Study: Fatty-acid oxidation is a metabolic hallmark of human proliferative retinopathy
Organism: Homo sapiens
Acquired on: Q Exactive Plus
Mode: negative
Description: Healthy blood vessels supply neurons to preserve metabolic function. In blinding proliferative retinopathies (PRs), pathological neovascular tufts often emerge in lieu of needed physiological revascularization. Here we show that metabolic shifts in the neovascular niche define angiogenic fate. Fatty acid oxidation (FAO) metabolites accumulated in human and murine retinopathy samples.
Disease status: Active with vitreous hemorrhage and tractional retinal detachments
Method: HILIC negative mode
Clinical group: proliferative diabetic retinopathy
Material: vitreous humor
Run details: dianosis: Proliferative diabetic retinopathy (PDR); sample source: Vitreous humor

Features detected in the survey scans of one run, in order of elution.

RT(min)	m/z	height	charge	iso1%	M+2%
12.12	89.024	1.1e6	-	-	-
12.13	76.970	1.6e6	-	-	-
12.15	353.858	1.5e5	-	-	-
12.15	490.802	2.3e5	-	-	-
12.17	76.970	1.5e6	-	-	-
12.17	95.980	4.7e5	-	-	-
12.18	89.024	1.0e6	-	-	-
12.19	172.966	3.9e5	-	-	-
12.19	212.086	1.6e5	-	-	-
12.20	120.022	2.1e5	-	-	-
12.20	89.024	1.0e6	-	-	-
12.20	172.951	3.7e5	-	-	-
12.22	89.024	1.2e6	-	-	-
12.25	212.067	1.6e5	-	-	-
12.27	430.836	8.4e5	-	-	-
12.27	136.991	3.7e5	-	-	-
12.28	294.889	8.8e5	-	-	-
12.28	371.869	8.0e5	-	-	-
12.28	372.866	5.4e5	-	-	-
12.28	76.970	1.7e6	-	-	-
12.28	89.024	1.2e6	-	-	-
12.28	172.951	3.9e5	-	-	-
12.31	117.019	1.5e5	-	-	-
12.34	165.051	4.5e5	-	-	-
12.34	187.046	6.4e5	-	-	-
12.37	76.970	1.5e6	-	-	-
12.37	209.041	9.8e5	2	23	-
12.37	172.951	3.7e5	-	-	-
12.38	412.825	2.4e5	-	-	-
12.39	76.970	1.5e6	-	-	-
12.40	172.952	4.1e5	-	-	-
12.40	212.067	1.8e5	-	-	-
12.40	187.548	1.7e5	-	-	-
12.42	136.991	3.2e5	-	-	-
12.45	89.024	9.6e5	-	-	-
12.45	136.991	3.1e5	-	-	-
12.46	76.970	1.6e6	-	-	-
12.46	172.950	3.5e5	-	-	-
12.47	105.019	1.3e5	-	-	-
12.49	76.970	1.6e6	-	-	-
12.49	95.980	4.9e5	-	-	-
12.50	136.991	3.8e5	-	-	-
12.54	212.085	1.5e5	-	-	-
12.58	431.835	2.7e5	-	-	-
12.58	95.980	4.6e5	-	-	-
12.59	76.970	1.5e6	-	-	-
12.60	105.019	1.3e5	-	-	-
12.60	120.022	2.6e5	-	-	-
12.61	155.947	7.4e5	-	-	-
12.63	121.030	1.3e5	-	-	-
12.64	172.951	3.2e5	-	-	-
12.66	120.523	3.1e5	-	-	-
12.67	76.970	1.4e6	-	-	-
12.67	136.991	3.3e5	-	-	-
12.67	212.085	1.5e5	-	-	-
12.69	142.518	4.2e5	-	-	-
12.69	89.024	1.2e6	-	-	-
12.70	120.523	8.3e5	-	-	-
12.70	89.024	8.6e5	-	-	-
12.71	117.019	1.3e5	-	-	-
12.72	212.084	1.4e5	-	-	-
12.73	199.044	1.4e5	-	-	-
12.74	172.951	3.4e5	-	-	-
12.75	165.014	2.0e5	2	11	-
12.76	120.026	1.4e5	-	-	-
12.77	143.019	1.3e5	-	-	-
12.77	172.951	3.8e5	-	-	-
12.77	212.064	1.6e5	-	-	-
12.77	121.025	1.5e5	-	-	-
12.78	142.518	1.6e6	-	-	-
12.80	172.951	3.1e5	-	-	-
12.81	237.030	1.6e5	-	-	-
12.82	76.970	1.3e6	-	-	-
12.82	212.064	1.4e5	-	-	-
12.84	76.970	1.4e6	-	-	-
12.84	165.051	1.6e5	2	24	-
12.87	172.952	3.2e5	-	-	-
12.87	212.085	1.5e5	-	-	-
12.88	172.950	3.4e5	-	-	-
12.90	76.970	1.3e6	-	-	-
12.92	136.991	4.0e5	-	-	-
12.92	212.086	1.6e5	-	-	-
12.92	76.970	1.4e6	-	-	-
12.93	89.024	1.1e6	-	-	-
12.95	120.022	1.5e6	-	-	-
12.95	76.970	1.4e6	-	-	-
12.96	172.951	2.9e5	-	-	-
12.98	155.947	7.1e5	-	-	-
12.99	76.970	1.5e6	-	-	-
12.99	172.950	3.3e5	-	-	-
13.00	120.022	1.0e6	-	-	-
13.03	95.980	4.4e5	-	-	-
13.03	273.053	1.3e5	-	-	-
13.03	76.970	1.4e6	-	-	-
13.03	172.950	3.5e5	-	-	-
13.03	212.065	1.6e5	-	-	-
13.05	120.022	8.0e5	-	-	-
13.06	116.929	3.1e5	-	-	-
13.09	95.980	4.1e5	-	-	-
13.10	136.991	3.5e5	-	-	-
13.11	391.909	1.9e5	-	-	-
13.12	76.970	1.4e6	-	-	-
13.12	119.017	2.0e5	-	-	-
13.15	95.980	4.6e5	-	-	-
13.15	212.084	1.4e5	-	-	-
13.17	76.970	1.5e6	-	-	-
13.17	172.951	3.1e5	-	-	-
13.21	76.970	1.5e6	-	-	-
13.21	95.980	4.6e5	-	-	-
13.21	116.929	3.0e5	-	-	-
13.23	172.950	3.2e5	-	-	-
13.24	136.991	3.6e5	-	-	-
13.24	237.030	1.8e5	-	-	-
13.25	95.980	4.7e5	-	-	-
13.27	76.970	1.4e6	-	-	-
13.27	172.951	3.1e5	-	-	-
13.27	212.067	1.3e5	-	-	-
13.29	95.980	4.9e5	-	-	-
13.29	75.009	1.7e5	-	-	-
13.30	199.044	1.5e5	-	-	-
13.30	76.970	1.4e6	-	-	-
13.31	120.022	4.5e5	-	-	-
13.31	212.086	1.5e5	-	-	-
13.35	116.929	3.2e5	-	-	-
13.35	172.950	3.4e5	-	-	-
13.40	117.019	1.7e5	-	-	-
13.41	76.970	1.4e6	-	-	-
13.41	89.024	1.1e6	-	-	-
13.41	120.022	3.5e5	-	-	-
13.46	89.024	9.4e5	-	-	-
13.47	95.980	3.9e5	-	-	-
13.47	75.009	1.5e5	-	-	-
13.49	95.980	4.2e5	-	-	-
13.51	136.991	3.7e5	-	-	-
13.54	120.022	3.1e5	-	-	-
13.54	95.980	4.4e5	-	-	-
13.55	172.951	3.8e5	-	-	-
13.56	76.970	1.5e6	-	-	-
13.56	136.991	3.4e5	-	-	-
13.57	212.085	1.4e5	-	-	-
13.59	136.991	3.4e5	-	-	-
13.59	172.950	3.4e5	-	-	-
13.61	76.970	1.4e6	-	-	-
13.62	120.022	2.9e5	-	-	-
13.63	136.991	3.6e5	-	-	-
13.64	76.970	1.3e6	-	-	-
13.66	212.086	1.5e5	-	-	-
13.68	89.024	1.0e6	-	-	-
13.73	76.970	1.6e6	-	-	-
13.73	172.950	3.1e5	-	-	-
13.73	212.085	1.5e5	-	-	-
13.74	365.556	2.6e5	-	-	-
13.75	76.970	1.5e6	-	-	-
13.76	172.951	4.4e5	-	-	-
13.76	115.004	1.5e5	-	-	-
13.77	228.370	3.0e5	-	-	-
13.78	172.950	3.9e5	-	-	-
13.79	365.054	6.1e5	-	-	-
13.80	116.929	3.6e5	-	-	-
13.83	243.034	5.1e5	-	-	-
13.83	213.707	1.8e5	-	-	-
13.83	199.044	1.8e5	-	-	-
13.85	243.368	2.6e5	-	-	-
13.86	364.562	1.4e5	-	-	-
13.86	156.005	1.4e5	-	-	-
13.86	172.952	3.9e5	-	-	-
13.86	234.976	2.1e5	-	-	-
13.87	228.705	1.3e5	-	-	-
13.88	76.970	1.7e6	-	-	-
13.88	237.030	2.2e5	-	-	-
13.90	95.980	5.3e5	-	-	-
13.90	172.950	3.7e5	-	-	-
13.91	212.065	1.9e5	-	-	-
13.92	172.951	3.8e5	-	-	-
13.92	116.929	2.9e5	-	-	-
13.97	313.931	6.3e5	-	-	-
13.97	172.951	4.4e5	-	-	-
13.97	273.053	2.6e5	-	-	-
13.97	141.017	1.7e6	-	-	-
13.97	172.967	4.3e5	-	-	-
13.98	141.017	1.6e6	-	-	-
13.98	172.952	4.2e5	-	-	-
13.99	212.085	2.4e5	-	-	-
13.99	410.083	6.5e5	2	52	-
13.99	172.966	4.4e5	-	-	-
14.00	258.390	1.7e5	-	-	-
14.00	136.991	4.2e5	-	-	-
14.03	77.970	1.4e5	-	-	-
14.03	155.947	8.6e5	-	-	-
14.03	119.017	3.6e5	-	-	-
14.03	172.952	3.1e5	-	-	-
14.04	108.996	5.7e5	-	-	-
14.05	95.980	5.3e5	-	-	-
14.07	156.999	1.7e5	-	-	-
14.07	89.024	1.4e6	-	-	-
14.07	172.950	3.6e5	-	-	-
14.08	156.001	2.8e5	-	-	-
14.10	178.051	1.4e5	-	-	-
14.11	173.009	3.2e5	-	-	-
14.11	175.036	1.4e5	-	-	-
14.11	108.996	8.3e5	-	-	-
14.11	691.387	1.3e5	-	-	-
14.12	89.024	1.4e6	-	-	-
14.12	425.292	3.1e5	1	24	-
14.12	212.067	2.1e5	-	-	-
14.12	554.372	1.9e5	-	-	-
14.12	175.036	1.4e5	-	-	-
14.13	119.017	3.9e5	-	-	-
14.13	136.991	4.1e5	-	-	-
14.13	172.951	3.5e5	-	-	-
14.13	212.065	2.6e5	-	-	-
14.14	433.297	7.0e5	1	23	-
14.14	627.360	1.4e5	-	-	-
14.14	172.952	3.4e5	-	-	-
14.14	364.239	2.0e5	-	-	-
14.14	214.082	1.7e5	-	-	-
14.16	119.017	4.4e5	-	-	-
14.16	212.085	2.7e5	-	-	-
14.16	214.079	1.4e5	-	-	-
14.16	215.074	2.0e5	-	-	-
14.17	192.070	1.9e5	-	-	-
14.17	407.281	8.5e5	-	-	-
14.17	599.381	1.7e5	-	-	-
14.18	95.980	5.0e5	-	-	-
14.19	108.996	7.9e5	-	-	-
14.19	467.302	1.4e5	-	-	-
14.20	95.980	5.1e5	-	-	-
14.21	512.331	4.5e5	-	-	-
14.21	315.254	3.8e5	-	-	-
14.21	310.036	2.7e5	-	-	-
14.21	172.950	3.3e5	-	-	-
14.23	212.085	2.5e5	-	-	-
14.23	132.996	1.9e5	-	-	-
14.23	449.292	1.7e5	-	-	-
14.23	175.051	1.6e5	-	-	-
14.24	511.328	1.5e6	-	-	-
14.24	537.343	2.6e5	1	33	-
14.24	108.996	8.7e5	-	-	-
14.24	365.223	1.9e5	-	-	-
14.24	175.035	1.4e5	-	-	-
14.25	76.970	1.7e6	-	-	-
14.25	307.098	6.1e5	-	-	-
14.25	485.313	5.7e5	-	-	-
14.25	390.255	1.9e5	-	-	-
14.26	172.952	3.5e5	-	-	-
14.26	172.950	3.4e5	-	-	-
14.27	468.286	3.6e5	-	-	-
14.28	486.316	1.5e5	-	-	-
14.28	95.980	4.5e5	-	-	-
14.28	494.302	3.0e5	-	-	-
14.28	96.976	2.8e5	-	-	-
14.28	308.101	1.5e5	-	-	-
14.29	119.017	3.5e5	-	-	-
14.29	635.360	1.5e5	-	-	-
14.30	175.049	1.3e5	1	18	-
14.31	108.996	8.6e5	-	-	-
14.31	212.065	2.6e5	-	-	-
14.32	233.155	2.0e5	1	13	-
14.33	76.970	1.7e6	-	-	-
14.33	108.996	9.1e5	-	-	-
14.33	155.947	8.0e5	-	-	-
14.33	119.017	4.3e5	-	-	-
14.33	235.954	4.1e5	-	-	-
14.33	281.249	1.8e5	-	-	-
14.33	408.284	1.7e5	-	-	-
14.33	175.035	1.5e5	-	-	-
14.35	172.950	3.4e5	-	-	-
14.36	105.019	3.1e5	-	-	-
14.36	313.042	2.3e5	-	-	-
14.36	172.951	3.4e5	-	-	-
14.36	212.086	2.4e5	-	-	-
14.36	175.037	1.5e5	-	-	-
14.37	89.024	1.7e6	-	-	-
14.37	492.286	1.5e5	-	-	-
14.38	255.017	1.3e5	-	-	-
14.38	493.318	1.9e5	-	-	-
14.39	141.011	1.7e5	-	-	-
14.39	212.067	2.1e5	-	-	-
14.40	212.086	2.3e5	-	-	-
14.41	497.276	1.6e5	-	-	-
14.41	76.970	1.4e6	-	-	-
14.42	352.038	4.9e5	-	-	-
14.43	254.020	1.5e5	-	-	-
14.43	155.947	7.1e5	-	-	-
14.43	274.060	5.2e5	-	-	-
14.43	119.017	4.0e5	-	-	-
14.45	514.303	3.1e5	-	-	-
14.45	172.951	3.2e5	-	-	-
14.46	199.170	1.6e5	-	-	-
14.48	540.318	1.6e5	-	-	-
14.48	108.996	7.2e5	-	-	-
14.49	121.030	2.0e5	-	-	-
14.51	108.996	6.9e5	-	-	-
14.52	265.148	5.2e5	1	15	-
14.53	337.206	1.9e5	1	21	-
14.53	172.968	2.5e5	-	-	-
14.53	108.996	7.5e5	-	-	-
14.53	277.184	1.4e5	-	-	-
14.55	212.065	2.1e5	-	-	-
14.55	108.996	7.2e5	-	-	-
14.55	311.169	3.1e5	1	19	-
14.57	86.000	4.5e5	-	-	-
14.57	325.185	2.9e5	1	24	-
14.57	108.996	7.2e5	-	-	-
14.59	86.000	4.5e5	-	-	-
14.61	227.202	8.6e5	1	16	-
14.61	293.179	4.2e5	1	16	-
14.61	339.200	3.5e5	1	24	-
14.62	86.000	4.7e5	-	-	-
14.62	253.217	1.5e5	1	13	-
14.63	172.952	2.9e5	-	-	-
14.64	108.996	6.8e5	-	-	-
14.64	305.216	4.2e5	1	19	-
14.64	172.950	2.6e5	-	-	-
14.64	319.232	2.5e5	-	-	-
14.64	307.195	1.5e5	-	-	-
14.65	76.970	9.2e5	-	-	-
14.67	241.217	1.8e5	-	-	-
14.68	250.145	2.8e5	1	19	-
14.68	138.020	1.4e5	-	-	-
14.69	108.996	6.4e5	-	-	-
14.69	119.017	3.5e5	-	-	-
14.70	175.036	1.6e5	-	-	-
14.71	86.000	5.1e5	-	-	-
14.71	212.086	1.6e5	-	-	-
14.71	281.249	3.2e5	-	-	-
14.72	108.996	5.5e5	-	-	-
14.72	86.000	5.7e5	-	-	-
14.74	76.970	8.1e5	-	-	-
14.74	108.996	6.1e5	-	-	-
14.75	172.950	2.5e5	-	-	-
14.77	76.970	6.8e5	-	-	-
14.78	175.035	1.5e5	-	-	-
14.78	172.951	2.1e5	-	-	-
14.79	76.970	6.0e5	-	-	-
14.81	175.035	1.6e5	-	-	-
14.82	283.264	1.3e6	1	21	-
14.82	76.970	4.6e5	-	-	-
14.82	86.000	6.7e5	-	-	-
14.84	76.970	5.0e5	-	-	-
14.85	175.037	1.5e5	-	-	-
14.86	86.000	6.4e5	-	-	-
14.87	172.950	2.2e5	-	-	-
14.88	249.977	2.3e5	-	-	-
14.88	115.040	2.3e5	-	-	-
14.88	103.040	1.6e5	-	-	-
14.89	121.030	2.5e5	-	-	-
14.89	129.056	1.5e5	-	-	-
14.89	175.035	1.5e5	-	-	-
14.90	86.000	6.3e5	-	-	-
14.90	130.087	1.3e5	-	-	-
14.91	156.013	1.1e6	-	-	-
14.92	86.000	6.6e5	-	-	-
14.92	116.072	1.7e5	-	-	-
14.92	175.035	1.5e5	-	-	-
14.95	116.072	1.7e5	-	-	-
14.96	76.970	5.5e5	-	-	-
14.96	108.996	3.8e5	-	-	-
14.98	212.065	1.4e5	-	-	-
14.99	220.065	1.4e5	-	-	-
14.99	105.989	3.3e5	-	-	-
14.99	172.950	2.4e5	-	-	-
14.99	175.036	1.6e5	-	-	-
15.01	366.053	2.3e5	-	-	-
15.02	172.952	2.4e5	-	-	-
15.03	213.074	1.4e5	-	-	-
15.05	108.996	1.0e6	-	-	-
15.06	172.966	2.3e5	-	-	-
15.09	86.000	6.7e5	-	-	-
15.11	108.996	1.5e6	-	-	-
15.12	213.074	1.8e5	-	-	-
15.13	105.989	3.4e5	-	-	-
15.14	212.067	3.2e5	-	-	-
15.17	172.951	2.3e5	-	-	-
15.18	212.064	3.7e5	-	-	-
15.18	175.035	1.9e5	-	-	-
15.19	76.970	1.6e6	-	-	-
15.20	172.951	2.1e5	-	-	-
15.20	86.000	6.3e5	-	-	-
15.22	175.036	1.8e5	-	-	-
15.29	175.036	1.9e5	-	-	-
15.30	172.950	1.9e5	-	-	-
15.31	90.986	7.9e5	-	-	-
15.32	123.012	6.8e5	-	-	-
15.32	89.024	1.3e6	-	-	-
15.33	212.083	4.1e5	-	-	-
15.34	212.086	5.2e5	-	-	-
15.34	172.965	2.1e5	-	-	-
15.38	175.036	1.8e5	-	-	-
15.38	172.950	1.7e5	-	-	-
15.39	172.965	1.7e5	-	-	-
15.40	212.084	5.9e5	-	-	-
15.41	90.986	1.2e6	-	-	-
15.43	90.986	1.4e6	-	-	-
15.44	109.996	4.3e5	-	-	-
15.44	78.967	1.6e5	-	-	-
15.44	212.058	1.4e5	-	-	-
15.45	110.993	2.9e5	-	-	-
15.46	119.017	7.0e5	-	-	-
15.46	109.996	4.4e5	-	-	-
